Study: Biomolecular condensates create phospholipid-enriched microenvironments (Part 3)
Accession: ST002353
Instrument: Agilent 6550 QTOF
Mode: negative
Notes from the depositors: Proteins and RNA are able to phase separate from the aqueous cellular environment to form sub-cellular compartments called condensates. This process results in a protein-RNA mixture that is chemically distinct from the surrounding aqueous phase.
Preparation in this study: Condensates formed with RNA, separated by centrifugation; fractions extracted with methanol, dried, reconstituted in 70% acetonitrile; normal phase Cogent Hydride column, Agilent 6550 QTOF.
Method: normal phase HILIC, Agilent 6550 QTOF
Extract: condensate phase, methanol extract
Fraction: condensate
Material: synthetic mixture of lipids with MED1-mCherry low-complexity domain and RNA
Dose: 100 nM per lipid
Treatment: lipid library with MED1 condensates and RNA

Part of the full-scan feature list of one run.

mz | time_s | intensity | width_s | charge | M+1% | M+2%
653.108 | 562 | 4.3e4 | 11 | - | - | -
273.073 | 563 | 2.6e5 | 27 | - | - | -
365.065 | 563 | 4.9e4 | 27 | - | - | -
306.103 | 565 | 3.7e6 | 23 | 1 | 16 | 2
611.205 | 565 | 3.0e5 | 13 | 1 | 23 | -
633.187 | 565 | 1.2e5 | 12 | 1 | 30 | -
191.020 | 565 | 9.1e4 | 10 | - | - | -
303.191 | 565 | 5.0e4 | 14 | - | - | -
589.161 | 568 | 5.7e4 | 10 | - | - | -
359.040 | 571 | 1.6e5 | 14 | 1 | 16 | -
261.074 | 572 | 6.5e6 | 13 | 1 | 11 | 2
339.049 | 573 | 6.2e4 | 14 | - | - | -
360.999 | 573 | 5.4e4 | 15 | - | - | -
321.038 | 573 | 4.6e4 | 15 | - | - | -
203.067 | 575 | 4.3e4 | 23 | - | - | -
389.050 | 578 | 1.2e5 | 12 | - | - | -
605.156 | 578 | 4.7e4 | 8 | - | - | -
619.171 | 578 | 4.0e4 | 12 | - | - | -
145.039 | 579 | 9.3e4 | 11 | - | - | -
292.892 | 579 | 9.0e4 | 14 | - | - | -
310.902 | 579 | 5.9e4 | 14 | - | - | -
313.065 | 579 | 5.1e4 | 11 | - | - | -
292.088 | 580 | 7.5e5 | 10 | - | - | -
391.010 | 580 | 4.6e4 | 10 | - | - | -
369.059 | 580 | 3.9e4 | 11 | - | - | -
604.178 | 584 | 6.7e4 | 14 | - | - | -
388.066 | 586 | 2.0e5 | 14 | - | - | -
312.081 | 586 | 5.3e4 | 15 | - | - | -
290.101 | 587 | 1.7e7 | 12 | - | - | -
581.206 | 587 | 2.3e5 | 9 | 1 | 25 | -
603.187 | 587 | 1.5e5 | 10 | - | - | -
390.026 | 587 | 1.2e5 | 12 | - | - | -
368.076 | 587 | 8.7e4 | 13 | - | - | -
246.109 | 588 | 6.6e4 | 12 | - | - | -
215.068 | 591 | 1.3e6 | 12 | 1 | 9 | -
314.994 | 591 | 5.4e4 | 13 | - | - | -
343.020 | 593 | 8.5e4 | 10 | - | - | -
344.006 | 596 | 9.9e4 | 11 | 1 | 20 | -
307.080 | 597 | 2.2e6 | 10 | 1 | 12 | 2
405.070 | 597 | 1.2e5 | 11 | 1 | 14 | -
